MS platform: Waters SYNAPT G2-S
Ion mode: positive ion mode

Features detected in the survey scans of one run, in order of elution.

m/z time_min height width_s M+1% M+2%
558.2926 3.56 1.7e5 30 24 -
136.0617 3.56 5.7e4 21 7 -
542.3192 3.56 5.2e4 30 26 -
104.1070 3.56 3.7e4 38 6 -
502.3266 3.56 1.1e4 33 35 -
510.3527 3.56 1.0e4 30 28 -
499.2204 3.56 6.4e3 38 28 -
496.3372 3.62 1.1e6 30 23 3
534.2928 3.62 4.7e5 35 22 9
518.3191 3.62 1.2e5 72 24 -
478.3267 3.62 3.8e4 30 24 4
475.2196 3.62 1.4e4 35 20 10
459.2461 3.62 1.3e4 77 47 -
480.2754 3.71 1.0e5 59 25 8
494.3215 3.71 2.7e4 30 26 -
498.2854 3.71 1.4e4 30 30 -
496.2702 3.71 1.2e4 30 35 -
532.2770 3.71 1.2e4 56 28 -
502.2898 3.99 1.8e4 35 29 21
526.2898 3.99 1.3e4 33 29 -
136.0617 4.06 4.0e4 25 - -
268.1034 4.06 2.8e4 25 13 -
540.2457 4.06 8.7e3 35 - -
482.3215 4.06 8.5e3 47 28 -
480.3062 4.06 7.1e3 30 32 -
520.2708 4.12 8.4e3 84 27 17
615.0868 4.20 2.0e5 47 28 12
697.1647 4.20 1.6e5 35 34 14
807.1289 4.20 1.6e5 43 40 18
779.2425 4.20 4.0e4 43 - -
659.1124 4.20 2.3e4 43 35 -
607.2956 4.20 2.2e4 21 50 13
677.1231 4.20 1.9e4 35 32 15
741.1907 4.20 1.9e4 38 39 24
590.3184 4.20 1.9e4 21 32 -
647.1124 4.20 1.1e4 35 29 -
729.1898 4.20 9.3e3 30 40 23
839.1548 4.20 8.1e3 54 46 19
823.2690 4.20 6.2e3 42 51 26
566.3189 4.26 2.3e4 26 - -
227.1389 4.26 1.4e4 22 - -
564.3233 4.26 1.4e4 30 - -
599.1128 4.26 1.1e4 141 31 -
454.2909 4.26 8.7e3 30 26 -
492.2465 4.26 8.2e3 26 31 -
781.2465 4.26 7.2e3 47 31 -
313.2729 4.26 6.3e3 47 - -
119.0352 4.55 3.4e4 26 6 -
560.2593 4.55 6.6e3 119 34 -
137.0458 4.61 1.3e6 26 5 -
462.2654 4.61 2.9e5 30 26 7
337.2515 4.61 3.0e4 33 25 -
110.0349 4.61 2.7e4 26 - -
538.2779 4.61 2.5e4 119 - -
319.2413 4.61 7.3e3 38 28 -
634.2527 4.69 5.9e4 29 30 15
618.2785 4.76 5.1e4 33 32 10
240.1015 5.10 2.4e5 26 14 1
332.3302 5.10 2.7e4 328 - -
304.2989 5.10 1.3e4 398 - -
612.1797 5.18 7.8e3 83 35 12
596.2969 5.25 3.5e4 29 31 10
260.1851 5.25 3.3e4 24 14 -
225.1231 5.25 1.3e4 22 - -
552.3069 5.25 8.9e3 26 26 -
160.0756 5.25 8.7e3 21 - -
243.1332 5.25 7.4e3 22 - -
377.1440 5.33 1.4e4 26 21 -
577.1312 5.39 7.6e5 17 28 5
594.1578 5.39 7.1e5 17 30 6
615.0870 5.39 4.4e5 17 29 12
697.1648 5.39 2.3e5 21 34 14
676.2354 5.39 2.0e5 24 35 8
659.2091 5.39 1.6e5 21 35 8
786.1992 5.39 1.5e5 24 40 12
621.1571 5.39 9.5e4 24 30 7
769.1724 5.39 7.7e4 21 40 11
779.2428 5.39 6.3e4 21 43 17
758.3132 5.39 5.0e4 24 42 11
599.1128 5.39 4.6e4 17 28 8
703.2347 5.39 4.2e4 24 35 12
385.0903 5.39 3.5e4 24 19 -
681.1909 5.39 3.3e4 21 42 12
193.0491 5.39 3.2e4 24 12 -
511.1934 5.39 3.0e4 24 31 6
791.1548 5.39 2.7e4 24 37 13
759.2108 5.39 2.5e4 64 56 24
741.2865 5.39 2.5e4 24 42 12
237.0752 5.39 2.1e4 24 14 -
493.1830 5.39 1.8e4 24 30 -
207.0648 5.39 1.6e4 24 13 -
641.1976 5.39 1.4e4 24 39 -
301.1424 5.39 1.4e4 24 20 -
813.1982 5.39 1.3e4 24 46 -
763.2688 5.39 1.2e4 24 44 -
729.1904 5.39 1.1e4 21 46 23
638.1831 5.39 1.1e4 24 38 -
591.1464 5.39 9.7e3 24 35 -
785.3132 5.39 9.5e3 21 52 -
673.2240 5.39 9.5e3 24 39 -
830.2254 5.39 8.9e3 24 34 -
839.1547 5.39 8.9e3 24 43 -
810.1345 5.39 8.5e3 29 24 -
661.1485 5.39 7.9e3 24 37 -
742.1940 5.39 7.9e3 17 - -
660.1160 5.39 7.0e3 24 48 -
399.1058 5.39 7.0e3 21 - -
643.1382 5.39 6.6e3 24 - -
720.2618 5.39 6.6e3 24 29 -
429.1160 5.47 1.2e5 24 20 4
677.1232 5.47 2.0e4 24 - -
473.1419 5.47 1.6e4 38 27 -
685.2249 5.47 1.0e4 26 - -
149.0232 5.47 9.8e3 24 - -
823.2699 5.47 7.1e3 29 53 12
782.5648 5.53 1.7e4 21 48 -
806.5646 5.53 1.7e4 24 58 -
832.2366 5.53 1.2e4 76 82 73
784.5794 5.53 7.8e3 17 37 -
314.0907 5.53 7.0e3 16 - -
316.2110 5.59 3.3e4 29 18 -
758.5652 5.59 2.8e4 21 45 -
246.1806 5.59 2.4e4 45 14 -
684.1994 5.59 2.1e4 80 69 51
240.2317 5.59 1.8e4 92 14 -
758.2179 5.59 1.7e4 80 - -
664.3419 5.59 8.8e3 33 37 -
611.1819 5.59 8.4e3 215 - -
268.2629 5.59 7.7e3 97 22 -
570.2795 5.67 2.7e4 21 30 -
221.0588 5.67 7.4e3 22 - -
227.1385 5.67 7.2e3 21 - -
608.2347 5.67 6.4e3 17 - -
546.2799 5.74 1.6e4 17 27 14
526.3099 5.74 9.5e3 21 29 -
616.3426 5.82 8.0e3 26 34 -
173.0920 5.82 6.4e3 17 - -
603.2894 5.88 7.4e4 17 29 11
341.3039 5.88 7.2e4 21 22 -
583.3209 5.88 4.6e4 21 28 5
565.3103 5.88 4.2e4 17 27 7
659.2550 5.88 2.4e4 21 31 -
639.2870 5.88 2.3e4 21 29 15
361.2722 5.88 1.9e4 21 27 -
623.3127 5.88 1.4e4 21 24 -
138.0545 5.88 9.2e3 17 - -
661.2661 5.88 8.9e3 21 - -
585.2794 5.88 8.4e3 21 - -
269.2257 5.88 6.7e3 24 - -
207.1125 5.96 3.6e4 26 12 -
621.2995 5.96 1.4e4 21 33 -
643.2809 5.96 1.3e4 21 27 25
339.2877 5.96 1.1e4 21 24 -
581.3048 5.96 7.3e3 16 - -
120.0807 5.96 7.1e3 26 - -
563.2953 5.96 6.7e3 16 - -
355.2619 6.02 1.1e5 21 23 3
246.1703 6.02 8.7e4 29 13 -
373.2720 6.02 1.7e4 29 26 -
304.2107 6.02 1.2e4 33 15 -
187.0962 6.02 8.8e3 24 - -
447.2484 6.02 8.8e3 21 23 -
313.2727 6.08 1.8e4 29 - -
338.1886 6.16 1.8e4 29 21 -
382.1778 6.16 1.4e4 29 23 -
537.2792 6.16 9.9e3 21 - -
705.1288 6.16 9.1e3 50 62 52
555.2892 6.16 8.8e3 21 22 -
779.1473 6.16 8.0e3 55 76 73
611.2555 6.16 6.1e3 29 - -
302.1952 6.22 6.4e3 26 18 -
570.2797 6.31 5.9e4 17 30 -
173.1284 6.31 2.9e4 17 11 -
290.1587 6.31 2.8e4 22 15 -
246.1802 6.31 2.3e4 34 - -
608.2348 6.31 1.3e4 17 - -
552.2700 6.31 1.3e4 17 30 -
385.2726 6.31 8.8e3 22 - -
155.0815 6.31 6.2e3 38 - -
546.2794 6.37 1.8e4 17 27 -
526.3105 6.37 1.1e4 17 28 -
137.0458 6.45 1.9e6 21 5 -
291.0692 6.45 3.4e5 21 10 1
559.1478 6.45 9.3e4 21 23 5
341.3039 6.45 6.9e4 16 20 -
603.2897 6.45 6.3e4 16 27 11
583.3212 6.45 5.0e4 16 26 -
119.0352 6.45 4.7e4 21 - -
110.0349 6.45 4.2e4 21 - -
565.3106 6.45 4.1e4 16 30 -
361.2721 6.45 1.7e4 24 26 -
639.2871 6.45 1.7e4 16 34 -
659.2561 6.45 1.6e4 16 - -
621.2997 6.45 1.4e4 16 28 -
339.2882 6.45 1.3e4 16 - -
623.3136 6.45 1.3e4 16 - -
643.2848 6.45 1.2e4 21 16 -
581.3052 6.45 9.9e3 16 - -
563.2948 6.45 8.7e3 16 - -
585.2792 6.45 7.3e3 24 - -
661.2656 6.45 7.3e3 16 - -
307.0430 6.51 1.4e6 21 10 7
159.0277 6.51 1.3e5 21 5 -
175.0015 6.51 7.5e4 21 5 7
329.0247 6.51 2.9e4 24 12 7
344.9987 6.51 2.8e4 24 11 -
313.2728 6.51 2.0e4 17 21 -
537.2796 6.51 1.2e4 21 26 -
555.2900 6.51 1.0e4 17 - -
313.0508 6.51 8.8e3 24 - -
635.0592 6.51 8.0e3 17 - -
232.1541 6.65 2.3e5 17 10 -
173.0807 6.65 2.3e4 17 - -
305.1598 6.65 2.0e4 17 - -
120.0810 6.79 1.8e5 13 8 -
103.0543 6.79 2.4e4 13 - -
104.1071 6.79 1.8e4 13 - -
241.9975 6.79 1.2e4 17 - -
226.0238 6.79 7.5e3 17 - -
645.3310 6.79 7.1e3 12 - -
210.0497 6.79 7.0e3 17 - -
166.0863 6.79 6.3e3 17 - -
462.2653 6.85 6.1e4 13 25 -
179.0675 6.85 1.3e4 17 - -
480.2755 6.85 1.0e4 17 - -
337.2516 6.85 6.8e3 17 - -
420.1334 6.94 3.1e5 24 17 11
382.1780 6.94 2.6e5 16 17 5
338.1886 6.94 1.5e5 16 16 5
404.1597 6.94 1.1e5 24 17 6
188.0703 6.94 8.4e4 17 10 -
185.0977 6.94 2.8e4 21 17 -
118.0651 6.94 2.1e4 21 - -
144.0805 6.94 1.7e4 17 - -
333.0658 6.94 1.6e4 29 - -
317.0914 6.94 6.5e3 24 - -
158.1176 7.00 5.8e5 17 7 -
146.0600 7.00 5.6e4 17 9 -
159.0914 7.00 1.0e4 17 - -
779.1468 7.00 9.4e3 17 68 64
281.0080 7.00 7.6e3 21 - -
705.1285 7.00 6.7e3 17 66 -
196.0732 7.06 2.1e5 16 7 6
180.0994 7.06 8.4e4 16 9 -
638.1898 7.06 2.3e4 16 36 47
467.0714 7.06 2.0e4 29 23 11
451.0977 7.06 1.5e4 46 22 -
615.0867 7.14 2.3e5 21 28 12
697.1646 7.14 1.2e5 24 34 15
807.1282 7.14 9.2e4 24 40 18
153.0406 7.14 4.8e4 14 - -
228.9520 7.14 3.9e4 14 - -
779.2422 7.14 2.6e4 24 43 18
659.1122 7.14 2.6e4 24 35 14
677.1229 7.14 2.0e4 17 31 13
741.1903 7.14 1.7e4 24 38 12
246.1806 7.14 1.7e4 17 - -
136.0142 7.14 1.5e4 14 - -
647.1126 7.14 1.1e4 24 34 13
110.0349 7.14 9.4e3 17 - -
266.1605 7.14 9.4e3 17 - -
511.0975 7.14 9.2e3 29 30 -
729.1892 7.14 9.0e3 24 36 -
360.0760 7.14 8.5e3 12 - -
549.1491 7.14 7.3e3 29 28 16
332.2051 7.14 6.8e3 16 - -
189.1343 7.14 6.7e3 14 - -
839.1541 7.14 6.6e3 21 38 -
485.0821 7.14 6.1e3 21 21 -
276.1799 7.20 2.0e4 22 - -
244.0786 7.28 3.2e4 17 9 -
138.0546 7.28 1.0e4 13 - -
182.0577 7.34 1.8e4 17 11 -
166.0841 7.34 6.3e3 17 - -
144.1020 7.42 5.8e4 12 7 -
104.1071 7.48 9.0e4 32 6 -
135.0302 7.48 1.1e4 12 - -
360.0097 7.48 8.4e3 12 - -
344.0350 7.48 6.8e3 12 - -
118.0863 7.54 2.5e5 15 5 -
156.0422 7.54 7.7e4 15 5 7
140.0682 7.54 4.3e4 15 - -
112.0523 7.54 7.5e3 12 - -
204.0435 7.68 1.8e4 12 - -
167.0484 7.76 3.0e4 13 - -
126.0219 7.76 9.8e3 13 - -
138.0551 7.96 4.5e4 17 7 -
229.1543 7.96 1.3e4 12 13 -
200.1215 7.96 1.1e4 21 - -
137.0710 8.02 1.4e5 12 - -
120.1020 8.16 4.0e4 12 - -
102.0913 8.16 1.9e4 12 - -
262.1642 8.24 2.3e5 17 11 -
138.0549 8.24 8.9e4 17 - -
773.0729 8.24 2.6e4 13 - -
163.9690 8.24 1.0e4 33 - -
201.9333 8.30 2.9e4 38 - -
185.9594 8.30 1.9e4 47 - -
364.9028 8.30 1.5e4 33 6 28
348.9290 8.30 1.5e4 42 8 23
495.9241 8.30 9.8e3 38 10 31
332.9554 8.30 9.4e3 47 9 16
511.8978 8.30 7.8e3 29 - -
658.8937 8.30 6.7e3 29 - -
204.1228 8.39 2.9e5 16 9 -
136.0756 8.39 3.6e4 12 - -
145.0496 8.39 2.9e4 21 - -
119.0490 8.39 2.8e4 12 - -
123.0441 8.39 2.1e4 12 - -
147.0440 8.39 1.7e4 12 - -
165.0545 8.39 1.4e4 12 - -
357.2483 8.45 2.8e4 34 20 -
241.1543 8.51 6.4e3 55 - -
126.0220 8.59 4.9e4 17 3 5
413.9996 8.59 2.3e4 21 - -
288.9845 8.59 1.4e4 38 - -
205.0678 8.59 9.5e3 25 - -
108.0113 8.59 8.9e3 34 - -
246.1808 8.59 7.4e3 43 - -
848.9823 8.59 6.3e3 21 - -
773.0734 8.65 6.8e4 22 17 27
811.0288 8.65 1.9e4 17 21 31
302.2176 8.65 1.4e4 12 - -
398.0301 8.65 1.1e4 17 - -
795.0563 8.65 1.0e4 17 - -
163.9773 8.65 1.0e4 17 - -
169.9857 8.65 9.1e3 47 - -
833.0107 8.65 7.8e3 21 - -
273.0172 8.65 7.6e3 17 - -
539.0183 8.65 6.1e3 17 - -
248.1492 8.73 1.2e6 14 10 -
189.0756 8.73 5.8e4 14 - -
276.1435 8.73 1.2e4 22 - -
316.1357 8.73 1.2e4 17 - -
402.1249 8.73 1.0e4 22 - -
332.1095 8.73 7.7e3 17 - -
379.1196 8.80 2.2e4 17 - -
395.0934 8.80 1.2e4 17 - -
591.1416 8.80 8.7e3 17 - -
615.0872 8.88 1.1e6 30 30 12
807.1288 8.88 2.8e5 38 39 17
599.1132 8.88 2.2e5 21 30 7
681.1911 8.88 1.2e5 21 36 9
791.1547 8.88 7.1e4 25 39 14
364.1203 8.88 4.9e4 16 14 -
203.0524 8.88 4.8e4 21 7 -
763.2686 8.88 3.8e4 21 41 10
643.1387 8.88 2.1e4 21 32 -
743.2258 8.88 1.6e4 21 36 15
661.1483 8.88 1.6e4 21 37 -
469.1083 8.88 1.4e4 21 29 -
725.2165 8.88 1.4e4 21 42 -
551.1855 8.88 1.2e4 21 26 -
533.1753 8.88 1.1e4 21 31 -
399.0887 8.88 1.0e4 17 - -
383.1145 8.88 9.8e3 17 - -
841.2792 8.88 9.6e3 35 51 22
631.1389 8.88 9.4e3 25 38 -
713.2168 8.88 9.0e3 25 44 -
162.1123 8.88 6.8e3 12 - -
697.1650 8.94 4.3e5 30 34 14
779.2429 8.94 1.0e5 35 41 18
202.0685 8.94 7.0e4 17 - -
380.0939 8.94 7.0e4 21 12 -
659.1128 8.94 5.9e4 30 35 -
741.1908 8.94 4.0e4 42 40 -
759.2024 8.94 3.6e4 51 43 17
677.1233 8.94 3.5e4 35 31 13
143.0313 8.94 3.1e4 17 - -
647.1128 8.94 2.2e4 35 34 17
729.1906 8.94 2.0e4 46 43 20
451.0978 8.94 1.7e4 35 24 -
277.0887 8.94 1.6e4 16 - -
839.1539 8.94 1.4e4 38 47 19
823.2687 8.94 1.3e4 51 54 -
567.1598 8.94 1.2e4 30 26 17
485.0823 8.94 9.3e3 30 20 -
369.2482 8.94 8.1e3 46 - -
534.2927 8.94 6.8e3 30 26 -
244.0782 8.94 6.7e3 21 - -
773.2158 8.94 6.5e3 35 43 -
362.1033 9.00 2.5e4 12 - -
786.1996 9.00 2.5e4 59 39 14
171.1490 9.00 1.8e4 38 10 -
188.1754 9.00 1.3e4 33 11 -
769.1722 9.00 1.1e4 54 47 -
100.0757 9.00 1.0e4 38 - -
268.0510 9.09 5.9e5 17 - -
186.1057 9.09 5.9e5 17 8 -
230.0953 9.09 2.4e5 17 10 -
306.0065 9.09 1.2e5 14 - -
495.1218 9.09 1.1e5 12 20 -
164.9881 9.09 1.1e5 17 - -
180.9830 9.09 4.9e4 14 - -
224.0611 9.09 3.2e4 17 - -
185.0946 9.09 6.1e3 21 - -
283.0619 9.15 8.0e4 17 11 -
246.9333 9.15 3.0e4 14 - -
195.9939 9.15 1.9e4 17 - -
240.8994 9.15 7.2e3 12 - -
